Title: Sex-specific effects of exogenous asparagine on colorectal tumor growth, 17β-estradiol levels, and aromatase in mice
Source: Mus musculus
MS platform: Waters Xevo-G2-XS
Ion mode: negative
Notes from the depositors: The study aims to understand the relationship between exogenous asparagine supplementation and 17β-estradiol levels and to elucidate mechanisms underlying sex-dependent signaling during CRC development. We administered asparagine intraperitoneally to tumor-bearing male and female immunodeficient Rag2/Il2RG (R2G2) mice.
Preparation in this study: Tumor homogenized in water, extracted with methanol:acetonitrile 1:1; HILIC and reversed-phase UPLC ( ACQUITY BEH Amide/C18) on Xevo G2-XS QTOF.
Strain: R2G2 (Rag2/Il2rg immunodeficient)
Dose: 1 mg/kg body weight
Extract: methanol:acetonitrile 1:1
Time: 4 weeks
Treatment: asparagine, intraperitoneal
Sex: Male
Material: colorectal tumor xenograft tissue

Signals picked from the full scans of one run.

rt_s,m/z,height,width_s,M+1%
108,877.576,5.3e3,15,-
108,875.559,2.8e3,12,-
108,815.590,2.6e3,3,-
108,860.682,1.1e3,4,-
109,746.790,3.9e3,11,-
109,912.575,3.7e3,4,-
109,958.608,1.4e3,5,-
109,757.510,1.3e3,3,-
109,874.699,1.3e3,2,-
109,999.606,1.2e3,4,-
109,991.605,1.1e3,3,-
109,241.214,1.1e3,4,-
109,892.601,6.5e3,15,-
109,910.570,3.8e3,6,-
109,265.147,3.4e3,10,-
109,908.559,3.2e3,13,69
109,886.540,2.8e3,4,-
109,708.646,1.9e3,12,-
109,783.519,1.9e3,11,-
109,220.026,1.9e3,12,-
109,785.532,1.7e3,14,-
109,297.151,1.4e3,15,-
109,975.606,1.4e3,6,-
109,955.602,1.1e3,3,-
109,824.578,9.9e3,14,54
109,890.588,5.6e3,4,54
109,894.608,4.8e3,10,52
109,285.096,3.1e3,11,-
109,885.560,2.7e3,3,-
109,859.531,2.5e3,11,-
109,284.267,2.5e3,3,-
109,715.495,2.1e3,3,-
109,821.590,1.5e3,6,-
109,978.616,1.4e3,9,-
109,951.594,1.4e3,8,-
109,984.614,1.1e3,8,-
109,890.596,5.6e3,3,54
109,736.523,3.2e3,19,-
109,972.611,2.4e3,3,-
109,887.563,2.0e3,4,-
